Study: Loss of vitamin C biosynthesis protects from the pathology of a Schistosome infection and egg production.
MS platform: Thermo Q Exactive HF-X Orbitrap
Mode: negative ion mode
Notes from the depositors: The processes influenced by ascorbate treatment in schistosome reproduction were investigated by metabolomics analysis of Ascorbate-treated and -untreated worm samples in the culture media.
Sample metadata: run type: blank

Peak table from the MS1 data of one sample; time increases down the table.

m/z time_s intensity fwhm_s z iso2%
77.040 451 2.8e5 9 - -
302.881 451 1.2e5 18 - -
158.970 451 9.1e4 16 - -
77.813 451 5.6e4 25 - -
165.058 452 1.5e6 10 - -
300.883 452 2.7e5 9 - -
96.976 452 2.5e5 21 - -
146.025 452 1.4e5 75 - -
220.917 452 1.1e5 9 - -
98.972 452 1.1e5 18 - -
137.996 452 1.1e5 18 - -
202.946 452 8.0e4 9 - -
151.051 452 5.2e4 9 - -
255.237 453 4.3e5 10 - -
218.986 453 1.0e5 15 - -
187.001 453 7.4e4 9 - -
165.015 454 1.1e6 21 - -
174.955 454 1.1e5 6 - -
100.004 454 7.5e4 9 - -
79.957 454 7.0e4 10 - -
74.025 455 3.6e5 21 - -
167.837 455 2.4e5 7 - -
176.826 455 2.2e5 19 - -
96.922 455 2.1e5 7 - -
121.033 455 1.9e5 13 - -
255.225 455 1.6e5 11 - -
259.921 455 1.4e5 13 - -
228.205 455 8.6e4 53 - -
233.155 455 8.2e4 8 - -
94.925 456 1.1e6 10 - -
258.921 456 7.2e5 9 - -
330.919 456 6.6e5 9 1 40
165.057 456 5.7e5 10 - -
132.868 456 5.6e5 13 - -
136.991 456 3.1e5 40 - -
198.954 456 2.3e5 13 - -
329.923 456 1.4e5 10 - -
140.986 456 1.3e5 26 - -
164.462 456 8.8e4 13 - -
77.879 456 6.4e4 22 - -
77.811 456 5.6e4 15 - -
130.957 458 1.2e6 11 - -
98.967 458 8.2e5 10 - -
156.001 458 7.7e5 29 - -
108.902 458 4.8e5 9 - -
132.954 458 4.2e5 13 - -
134.865 458 2.9e5 11 - -
136.892 458 2.8e5 6 - -
145.030 458 2.6e5 8 - -
134.866 458 2.1e5 9 - -
196.065 458 1.9e5 19 - -
252.942 458 1.7e5 6 - -
314.906 458 1.7e5 5 - -
257.925 458 1.6e5 13 - -
169.834 458 1.6e5 8 - -
183.036 458 1.5e5 8 - -
132.946 458 1.5e5 40 - -
222.978 458 1.4e5 10 - -
300.492 458 1.2e5 21 - -
318.938 458 1.1e5 9 - -
239.060 458 1.0e5 32 - -
391.021 458 9.9e4 22 - -
320.935 458 9.1e4 8 - -
260.918 458 8.7e4 14 - -
124.004 458 6.7e4 36 - -
74.962 458 6.7e4 8 - -
141.924 458 6.1e4 10 - -
199.954 458 5.7e4 9 - -
92.928 459 1.7e6 11 - -
93.035 459 8.2e5 19 - -
134.895 459 7.1e5 8 - -
77.040 459 5.5e5 11 - -
246.057 459 3.1e5 10 - -
110.899 459 2.7e5 10 - -
276.932 459 2.5e5 9 - -
225.393 459 2.3e5 15 - -
312.909 459 2.3e5 8 - -
136.863 459 2.1e5 14 - -
146.059 459 1.9e5 9 - -
353.028 459 1.8e5 11 - -
173.831 459 1.7e5 7 - -
336.909 459 1.2e5 7 - -
94.995 459 1.2e5 24 - -
380.905 459 1.0e5 11 - -
220.083 459 8.6e4 14 - -
166.782 459 7.5e4 8 - -
127.051 460 1.2e6 9 - -
181.039 460 5.4e5 8 - -
245.114 460 4.7e5 8 - -
156.999 460 4.4e5 30 - -
218.994 460 2.5e5 9 - -
225.391 460 2.5e5 11 - -
114.936 460 2.2e5 23 - -
260.979 460 1.9e5 11 - -
119.059 460 1.7e5 33 - -
262.976 460 1.6e5 15 - -
131.071 460 1.5e5 11 - -
220.992 460 1.2e5 11 - -
334.912 460 1.0e5 9 - -
283.352 460 1.0e5 24 - -
173.118 460 9.3e4 33 - -
278.950 460 8.8e4 5 - -
131.957 460 8.4e4 11 - -
96.971 460 7.2e4 11 - -
77.823 460 6.4e4 55 - -
101.058 460 5.3e4 18 - -
203.021 461 1.6e6 13 - -
165.016 461 1.4e6 7 - -
205.018 461 5.0e5 11 - -
165.007 461 3.0e5 9 - -
125.036 461 1.3e5 9 - -
276.953 461 1.3e5 7 - -
158.090 461 8.4e4 13 - -
165.058 462 1.8e6 6 - -
165.024 462 1.3e6 10 - -
145.064 462 5.7e5 9 - -
121.004 462 5.6e5 8 - -
121.054 462 5.3e5 13 - -
156.005 462 3.8e5 25 - -
145.029 462 3.2e5 11 - -
341.109 462 1.9e5 11 - -
126.031 462 1.2e5 37 - -
243.039 462 6.4e4 6 - -
77.845 462 5.4e4 9 - -
313.113 463 5.3e5 9 - -
167.044 463 4.1e5 8 - -
165.025 463 3.3e5 25 - -
165.029 463 2.6e5 6 - -
123.034 463 1.6e5 18 - -
129.039 463 1.1e5 32 - -
164.463 463 8.6e4 9 - -
124.040 464 6.4e5 384 - -
227.065 464 3.8e5 9 - -
75.009 464 3.8e5 436 - -
185.118 464 2.3e5 338 - -
174.955 464 1.8e5 10 - -
173.082 464 1.8e5 10 - -
165.008 464 1.6e5 9 - -
338.985 464 1.2e5 9 - -
316.880 464 8.0e4 11 - -
271.228 464 7.5e4 23 - -
136.048 464 6.9e4 16 - -
113.061 464 6.5e4 49 - -
164.981 466 1.1e6 6 - -
255.237 466 5.1e5 10 - -
76.970 466 4.2e5 38 - -
254.961 466 1.3e5 38 - -
319.027 466 1.2e5 16 - -
205.072 466 9.4e4 8 - -
166.063 466 9.2e4 7 - -
150.002 466 7.2e4 43 - -
156.067 466 6.1e4 9 - -
239.078 466 4.9e4 13 - -
95.980 467 1.6e5 62 - -
299.098 467 1.0e5 8 - -
283.354 467 9.7e4 22 - -
141.049 467 9.1e4 13 - -
255.225 468 1.6e5 15 - -
154.966 468 1.3e5 16 - -
140.986 468 1.1e5 14 - -
236.992 468 9.1e4 10 - -
283.274 468 7.4e4 28 - -
174.955 469 2.5e5 8 - -
255.158 469 1.8e5 9 - -
189.005 469 1.7e5 9 - -
354.131 469 1.7e5 17 - -
213.049 469 1.6e5 8 - -
255.241 469 1.3e5 5 - -
235.031 469 5.0e4 7 - -
209.934 470 7.2e5 32 1 34
288.909 470 6.5e5 29 - -
230.013 470 3.7e5 11 - -
113.036 470 2.4e5 8 - -
212.929 470 2.1e5 28 - -
364.889 470 1.6e5 27 - -
171.834 470 1.4e5 10 - -
215.056 470 7.6e4 36 - -
136.974 470 6.9e4 43 - -
215.093 470 5.2e4 12 - -
286.912 471 1.4e6 29 - -
137.987 471 4.8e5 44 - -
243.099 471 1.5e5 15 - -
268.902 471 1.2e5 28 - -
305.012 471 1.1e5 12 - -
290.906 471 8.4e4 28 - -
135.030 471 7.7e4 33 - -
328.115 471 6.3e4 8 - -
323.038 471 6.1e4 9 - -
217.014 471 5.5e4 12 - -
158.082 471 5.3e4 12 - -
154.947 473 1.4e6 14 - -
231.099 473 2.4e5 8 - -
187.061 473 1.1e5 10 - -
299.027 473 7.6e4 32 - -
275.935 473 6.6e4 16 - -
326.188 473 6.0e4 44 - -
283.256 474 1.2e5 79 - -
184.002 474 9.4e4 9 - -
283.176 474 9.2e4 23 - -
97.030 474 6.0e4 16 - -
199.098 474 5.8e4 60 - -
151.051 474 5.0e4 8 - -
401.168 474 5.0e4 8 - -
168.028 475 4.3e5 9 1 -
336.899 475 2.4e5 50 - -
320.011 475 1.9e5 10 - -
339.200 475 1.6e5 45 - -
250.031 475 1.6e5 10 - -
266.005 475 1.3e5 9 - -
397.988 475 1.1e5 9 - -
204.005 475 7.4e4 10 - -
208.879 475 6.7e4 39 - -
293.891 475 6.3e4 31 - -
281.910 475 6.1e4 8 - -
172.916 475 6.0e4 19 - -
102.056 476 1.0e6 10 - -
170.997 476 5.2e5 44 - -
225.099 476 2.1e5 9 - -
195.051 476 1.5e5 20 - -
234.976 476 9.1e4 47 - -
241.145 476 7.1e4 30 - -
225.987 476 5.3e4 6 - -
228.049 476 5.1e4 6 - -
237.092 477 1.2e6 5 - -
126.017 477 3.7e5 318 - -
268.946 477 2.1e5 6 - -
79.957 477 1.3e5 18 - -
283.192 477 9.5e4 47 - -
94.964 477 7.4e4 29 - -
258.071 477 6.1e4 9 - -
197.958 477 6.1e4 15 - -
260.918 477 5.8e4 15 - -
272.087 477 5.4e4 17 - -
74.025 478 1.2e6 21 - -
127.076 478 7.1e4 20 - -
223.994 478 6.3e4 9 - -
214.049 478 6.3e4 9 - -
141.092 478 5.1e4 7 - -
278.001 479 5.0e5 10 - -
186.038 479 4.4e5 9 - -
231.060 479 3.4e5 7 - -
121.039 479 1.2e5 40 - -
163.991 479 7.8e4 7 - -
355.978 479 5.9e4 10 - -
208.020 479 5.7e4 8 - -
286.974 479 5.0e4 14 - -
154.947 481 1.5e6 15 - -
174.955 481 3.5e5 43 - -
161.994 481 2.0e5 9 - -
136.937 481 6.4e4 18 - -
167.058 481 6.0e4 189 - -
156.028 481 5.8e4 10 - -
241.181 481 5.5e4 16 - -
232.979 482 7.4e5 66 - -
173.957 482 5.0e5 54 - -
239.899 482 1.1e5 10 - -
172.036 482 9.0e4 6 - -
237.902 482 8.1e4 12 - -
141.924 482 6.4e4 27 - -
328.925 482 5.0e4 18 - -
228.052 482 4.9e4 8 - -
234.922 483 1.8e5 23 - -
446.152 483 1.1e5 8 - -
156.944 483 9.5e4 31 - -
292.946 483 8.9e4 38 - -
131.083 483 8.8e4 10 - -
270.216 483 6.0e4 40 - -
538.860 483 6.0e4 16 - -
270.935 483 5.5e4 21 - -
139.938 483 5.5e4 45 - -
328.985 483 5.3e4 21 - -
291.027 483 5.1e4 21 - -
170.046 484 9.9e5 12 1 -
166.054 484 8.3e5 21 - -
310.902 484 1.9e5 43 - -
216.051 484 1.7e5 15 - -
313.931 484 1.2e5 42 - -
239.140 484 8.7e4 27 - -
370.869 484 7.5e4 31 - -
126.056 484 7.0e4 27 - -
201.077 484 5.7e4 10 - -
329.124 484 5.7e4 38 - -
184.938 484 5.1e4 17 - -
108.045 484 5.1e4 14 - -
248.058 484 5.0e4 22 - -
133.014 484 4.9e4 23 - -
232.925 485 1.7e6 29 - -
292.892 485 2.7e5 40 - -
233.924 485 2.5e5 43 - -
287.912 485 2.2e5 27 - -
155.947 485 1.6e5 49 - -
174.088 485 1.4e5 12 - -
132.032 485 1.1e5 8 - -
350.861 485 1.1e5 37 - -
95.976 485 8.0e4 19 - -
150.890 485 7.4e4 20 - -
366.886 485 7.1e4 21 - -
274.881 485 5.3e4 43 - -
310.061 485 5.0e4 20 - -
244.986 485 4.8e4 27 - -
119.011 486 1.4e5 10 - -
184.062 486 1.1e5 21 - -
140.986 486 8.2e4 9 - -
283.178 486 6.0e4 9 - -
270.899 486 5.5e4 10 - -
308.187 486 5.3e4 15 - -
140.072 488 2.3e5 38 - -
289.909 488 1.2e5 29 - -
265.148 488 1.2e5 40 - -
423.112 488 1.2e5 13 - -
140.035 488 1.0e5 58 - -
189.041 488 7.1e4 20 - -
328.115 488 6.3e4 5 - -
196.904 488 5.8e4 31 - -
288.950 488 5.0e4 22 - -
147.947 489 1.1e5 156 - -
185.057 489 1.1e5 12 - -
404.105 489 1.0e5 12 - -
174.962 489 9.8e4 50 - -
499.107 489 9.2e4 10 - -
474.147 489 8.8e4 8 - -
312.172 489 7.7e4 42 - -
194.989 489 5.3e4 35 - -
483.133 490 1.9e5 10 - -
173.045 490 1.5e5 42 - -
203.067 490 1.3e5 14 - -
132.032 490 1.1e5 14 - -
100.004 490 6.7e4 31 - -
565.136 490 4.9e4 6 - -
257.078 491 8.6e5 12 1 -
272.883 491 7.4e5 35 - -
146.048 491 2.2e5 3 - -
243.099 491 1.4e5 10 - -
329.031 491 1.2e5 13 - -
273.883 491 1.2e5 42 - -
205.072 491 9.8e4 14 - -
189.077 491 9.7e4 7 - -
233.155 491 6.7e4 46 - -
325.185 492 3.2e5 45 - -
139.007 492 3.1e5 42 - -
132.923 492 2.8e5 49 - -
488.162 492 2.6e5 6 - -
195.906 492 2.5e5 44 - -
309.171 492 1.5e5 60 - -
159.066 492 1.2e5 74 - -
238.109 492 1.1e5 50 - -
210.901 492 1.0e5 23 - -
133.992 492 7.2e4 37 - -
204.005 492 5.9e4 6 - -
267.072 492 5.8e4 8 - -
246.146 492 5.7e4 22 - -
202.036 492 5.5e4 15 - -
510.144 492 5.5e4 6 - -
307.065 492 5.5e4 43 - -
102.056 493 1.3e6 8 1 -
168.028 493 5.9e5 8 - -
217.083 493 4.2e5 13 1 -
250.031 493 2.2e5 8 - -
119.011 493 1.7e5 25 - -
297.153 493 1.4e5 46 - -
397.988 493 1.2e5 9 - -
237.125 493 1.2e5 42 - -
315.081 493 1.0e5 5 - -
228.049 493 9.1e4 7 - -
293.176 493 8.9e4 51 - -
359.045 493 7.0e4 5 - -
80.012 493 6.6e4 39 - -
375.019 493 6.4e4 6 - -
211.028 493 5.7e4 15 - -
225.987 493 5.5e4 7 - -
320.011 494 3.1e5 6 - -
266.005 494 1.7e5 9 - -
239.017 494 1.4e5 9 - -
191.020 494 1.2e5 30 - -
327.181 494 1.2e5 57 - -
306.077 494 1.2e5 20 - -
115.921 494 9.2e4 31 - -
281.910 494 7.0e4 7 - -
176.843 494 6.5e4 32 - -
299.259 494 5.9e4 17 - -
165.067 494 5.9e4 50 - -
161.046 496 7.5e5 17 - -
311.169 496 3.2e5 46 - -
247.094 496 3.0e5 12 - -
184.002 496 1.3e5 6 - -
188.057 496 7.7e4 13 - -
199.073 496 6.8e4 25 - -
154.014 496 6.2e4 35 - -
243.067 496 5.3e4 10 - -
285.135 496 5.0e4 14 - -
255.227 497 1.4e5 22 - -
239.202 497 4.9e4 5 - -
114.936 498 1.6e5 40 - -
172.953 498 6.1e4 45 - -
160.061 498 6.1e4 35 - -
149.945 498 5.6e4 47 - -
175.061 499 1.5e5 19 - -
192.911 499 9.1e4 42 - -
127.040 499 7.6e4 60 - -
90.010 499 6.0e4 23 - -
